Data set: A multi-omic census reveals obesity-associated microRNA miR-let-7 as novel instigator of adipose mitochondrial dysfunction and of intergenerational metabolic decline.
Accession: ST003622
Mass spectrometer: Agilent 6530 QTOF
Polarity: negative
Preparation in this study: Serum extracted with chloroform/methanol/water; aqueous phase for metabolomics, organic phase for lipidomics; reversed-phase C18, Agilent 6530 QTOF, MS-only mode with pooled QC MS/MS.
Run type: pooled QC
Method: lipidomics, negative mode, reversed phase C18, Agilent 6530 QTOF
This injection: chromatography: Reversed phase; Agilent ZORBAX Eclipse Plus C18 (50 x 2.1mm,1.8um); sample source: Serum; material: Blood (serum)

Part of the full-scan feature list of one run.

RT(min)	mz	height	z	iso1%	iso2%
9.84	242.0634	7.5e2	-	-	-
9.84	383.1740	7.4e2	-	-	-
9.84	522.9971	6.0e2	-	-	-
9.84	792.8696	4.9e2	-	-	-
9.84	650.9860	4.5e2	-	-	-
9.84	457.9992	4.2e2	-	-	-
9.84	480.9789	4.2e2	-	-	-
9.87	221.0003	9.3e2	-	-	-
9.87	955.0278	6.2e2	-	-	-
9.87	138.0221	5.4e2	-	-	-
9.87	274.9604	4.7e2	-	-	-
9.87	383.0155	4.1e2	-	-	-
9.89	447.0279	1.2e3	-	-	-
9.89	611.3105	1.1e3	-	-	-
9.89	376.1041	9.2e2	-	-	-
9.89	198.9744	7.6e2	-	-	-
9.89	529.0337	5.4e2	-	-	-
9.91	301.0073	9.1e2	-	-	-
9.91	1647.9879	8.2e2	-	-	-
9.91	489.2872	7.2e2	-	-	-
9.91	602.9786	7.2e2	-	-	-
9.91	302.9984	6.9e2	-	-	-
9.91	656.8834	6.9e2	-	-	-
9.91	403.1187	6.8e2	-	-	-
9.91	401.1318	6.1e2	-	-	-
9.91	874.9956	5.1e2	-	-	-
9.91	736.9932	4.7e2	-	-	-
9.91	769.0102	4.4e2	-	-	-
9.91	155.0756	4.3e2	-	-	-
9.92	256.2347	1.1e3	-	-	-
9.92	197.0516	1.1e3	-	-	-
9.92	478.9884	7.4e2	-	-	-
9.92	859.0077	6.3e2	-	-	-
9.92	629.0132	5.8e2	-	-	-
9.92	793.0013	5.5e2	-	-	-
9.92	481.1642	5.3e2	-	-	-
9.92	411.0190	4.5e2	-	-	-
9.92	580.4002	4.3e2	-	-	-
9.92	770.9907	4.3e2	-	-	-
9.93	499.0327	8.6e2	-	-	-
